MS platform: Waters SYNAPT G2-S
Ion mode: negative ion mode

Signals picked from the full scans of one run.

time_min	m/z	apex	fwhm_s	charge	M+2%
0.91	468.896	2.1e3	6	-	-
0.91	600.778	2.0e3	5	-	-
0.91	752.725	2.0e3	5	-	-
0.91	872.726	1.9e3	5	-	-
0.91	448.830	1.9e3	6	-	-
0.91	836.686	1.6e3	5	-	-
0.91	904.672	1.6e3	5	-	-
0.91	1040.648	1.4e3	5	-	-
0.91	296.882	1.3e3	5	-	-
0.91	822.708	1.3e3	5	-	-
0.91	586.802	1.3e3	5	-	-
0.91	350.894	1.3e3	6	-	-
0.91	518.816	1.3e3	5	-	-
0.91	282.907	1.2e3	6	-	-
0.91	327.992	1.2e3	6	-	-
0.91	704.805	1.2e3	5	-	-
0.91	838.687	1.1e3	5	-	-
0.91	434.855	1.1e3	5	-	-
0.91	890.699	1.1e3	5	-	-
0.91	988.633	1.0e3	5	-	-
0.91	602.777	1.0e3	5	-	-
0.91	906.674	1.0e3	5	-	-
0.91	222.049	1.0e3	6	-	-
0.91	502.841	1.0e3	5	-	-
0.91	418.882	9.8e2	5	-	-
0.91	312.018	9.5e2	6	-	-
0.91	620.846	9.3e2	5	-	-
0.91	712.790	9.1e2	4	-	-
0.91	654.789	9.0e2	5	-	-
0.91	395.979	8.7e2	6	-	-
0.91	670.765	8.7e2	5	-	-
0.91	334.921	8.3e2	5	-	-
0.91	536.882	7.7e2	5	-	-
0.91	570.829	7.0e2	6	-	-
0.91	1108.634	6.5e2	5	-	-
0.91	486.869	6.3e2	5	-	-
0.91	680.845	5.8e2	6	-	-
0.91	479.942	5.5e2	4	-	-
0.91	252.046	5.0e2	4	-	-
0.91	203.019	5.0e2	11	-	-
0.91	688.830	4.7e2	5	-	-
0.92	720.778	2.7e3	5	-	-
0.92	888.699	2.5e3	5	-	-
0.92	956.686	1.7e3	5	-	-
0.92	384.934	1.6e3	7	-	-
0.92	788.764	1.6e3	5	-	-
0.92	266.932	1.4e3	6	-	-
0.92	1056.621	1.3e3	5	-	-
0.92	856.754	1.2e3	4	-	-
0.92	806.739	1.0e3	5	-	-
0.92	1176.617	9.9e2	4	-	-
0.92	255.233	7.5e2	13	-	-
0.92	452.921	6.5e2	9	-	-
0.92	840.780	6.0e2	6	-	-
0.95	190.928	2.9e3	4	-	-
0.95	130.966	1.4e3	4	-	-
0.97	218.983	9.7e2	8	-	-
0.97	150.916	7.6e2	6	-	-
0.97	194.906	7.3e2	6	-	-
0.97	166.910	6.3e2	3	-	-
0.97	222.983	5.6e2	8	-	-
0.97	240.911	5.1e2	6	-	-
0.99	236.019	1.2e3	9	-	-
0.99	180.879	7.5e2	5	-	-
0.99	144.960	6.9e2	4	-	-
0.99	178.920	6.4e2	11	-	-
0.99	184.877	6.3e2	5	-	-
0.99	188.949	6.2e2	8	-	-
1.00	377.085	2.1e3	7	-	-
1.00	178.880	1.4e3	7	-	-
1.00	133.015	1.4e3	12	-	-
1.00	323.028	6.1e2	9	-	-
1.00	146.983	4.8e2	6	-	-
1.00	166.018	4.4e2	6	-	-
1.02	539.137	7.7e2	6	-	-
1.02	337.013	4.5e2	4	-	-
1.04	347.039	2.4e3	5	1	-
1.04	185.009	6.8e2	6	-	-
1.04	343.994	6.1e2	28	-	-
1.04	171.006	5.3e2	19	-	-
1.04	369.019	5.3e2	4	-	-
1.04	190.966	4.6e2	5	-	-
1.05	362.049	1.1e3	8	-	-
1.05	606.073	5.6e2	19	-	-
1.07	247.044	1.9e3	7	-	-
1.07	431.140	1.7e3	4	-	-
1.07	116.072	1.6e3	9	-	-
1.07	187.072	1.5e3	4	-	-
1.07	341.108	1.1e3	8	-	-
1.07	78.959	5.4e2	5	-	-
1.07	370.037	4.7e2	17	-	-
1.07	280.041	4.7e2	11	-	-
1.09	92.026	4.2e3	5	-	-
1.09	286.057	3.0e3	5	-	-
1.09	452.140	2.5e3	5	-	-
1.09	232.975	2.4e3	5	-	-
1.09	220.028	1.9e3	4	-	-
1.09	372.104	1.6e3	6	-	-
1.09	147.030	1.4e3	4	-	-
1.09	328.063	1.2e3	5	-	-
1.09	307.034	1.2e3	6	-	-
1.09	129.019	1.1e3	5	-	-
1.09	554.122	1.1e3	5	-	-
1.09	115.004	7.8e2	11	-	-
1.09	309.046	7.7e2	7	-	-
1.09	363.050	7.4e2	6	-	-
1.09	188.046	6.4e2	7	-	-
1.09	211.001	5.9e2	3	-	-
1.09	284.075	5.4e2	7	-	-
1.09	230.065	5.1e2	5	-	-
1.09	320.057	5.0e2	7	-	-
1.09	354.061	4.1e2	24	-	-
1.11	263.039	4.2e3	6	-	-
1.11	351.055	2.5e3	5	-	-
1.11	294.976	2.0e3	5	-	-
1.11	288.120	1.6e3	4	-	-
1.11	304.061	1.1e3	11	-	-
1.11	300.036	1.1e3	5	-	-
1.11	177.040	9.6e2	7	-	-
1.11	322.058	6.7e2	4	-	-
1.13	441.087	2.7e3	6	-	-
1.13	665.062	2.6e3	9	1	23
1.13	188.057	2.2e3	5	-	-
1.13	687.043	2.2e3	10	1	27
1.13	671.077	1.9e3	11	1	-
1.13	649.095	1.7e3	8	-	-
1.13	306.076	1.2e3	12	-	-
1.13	398.045	1.2e3	4	-	-
1.13	693.062	1.0e3	7	-	-
1.13	208.984	6.2e2	5	-	-
1.13	709.026	5.9e2	9	-	-
1.13	387.013	5.7e2	8	-	-
1.13	283.069	5.1e2	6	-	-
1.13	170.046	4.7e2	9	-	-
1.15	305.068	3.2e3	12	2	-
1.15	369.096	2.4e3	8	-	-
1.15	354.081	9.3e2	5	-	-
1.15	321.044	7.7e2	6	-	-
1.15	417.076	5.8e2	5	-	-
1.15	338.048	5.2e2	16	-	-
1.17	817.158	1.4e3	8	-	-
1.17	391.078	5.1e2	6	-	-
1.17	254.077	4.2e2	6	-	-
1.17	811.145	4.2e2	12	-	-
1.17	391.099	4.0e2	11	-	-
1.19	333.031	3.4e3	5	1	-
1.19	333.093	2.9e3	9	1	-
1.19	795.176	2.5e3	11	1	20
1.19	272.088	2.2e3	10	1	-
1.19	401.018	1.0e3	5	-	-
1.19	386.094	8.6e2	11	-	-
1.19	839.141	8.1e2	14	-	-
1.19	563.032	6.2e2	4	-	-
1.19	182.046	6.1e2	7	-	-
1.19	331.070	5.9e2	4	-	-
1.19	423.062	5.5e2	4	-	-
1.19	379.037	5.3e2	5	-	-
1.19	827.114	4.9e2	9	-	-
1.19	840.133	4.6e2	13	-	-
1.19	301.020	4.6e2	4	-	-
1.20	152.035	3.4e3	5	-	-
1.20	279.038	3.3e3	6	-	-
1.20	153.031	2.9e3	10	-	-
1.20	311.049	2.8e3	5	-	-
1.20	111.020	2.1e3	5	-	-
1.20	140.035	1.8e3	6	-	-
1.20	342.986	1.5e3	5	-	-
1.20	533.122	1.3e3	4	-	-
1.20	355.075	1.2e3	8	-	-
1.20	347.109	1.2e3	5	-	-
1.20	281.035	1.1e3	7	-	-
1.20	464.126	1.1e3	4	-	-
1.20	122.025	8.0e2	5	-	-
1.20	428.075	7.9e2	4	-	-
1.20	577.101	7.7e2	4	-	-
1.20	601.110	7.4e2	4	-	-
1.20	509.111	7.1e2	3	-	-
1.20	478.054	7.0e2	4	-	-
1.20	343.991	6.8e2	10	-	-
1.20	487.132	5.8e2	4	-	-
1.20	332.957	5.8e2	5	-	-
1.20	132.030	5.1e2	5	-	-
1.20	587.042	4.9e2	6	-	-
1.20	536.086	4.1e2	4	-	-
1.22	424.135	4.0e3	4	1	-
1.22	468.099	3.6e3	5	1	-
1.22	446.117	1.9e3	5	1	-
1.22	396.139	1.6e3	5	-	-
1.22	490.081	1.2e3	5	-	-
1.22	341.079	1.1e3	13	2	-
1.22	374.155	9.0e2	5	-	-
1.22	522.020	6.4e2	5	-	-
1.22	327.060	6.3e2	8	-	-
1.22	743.185	5.7e2	12	-	-
1.22	818.159	5.6e2	12	-	-
1.22	486.108	5.2e2	9	-	-
1.22	833.125	5.1e2	6	-	-
1.22	636.122	4.4e2	11	-	-
1.22	338.023	4.0e2	5	-	-
1.24	405.103	3.7e3	4	-	-
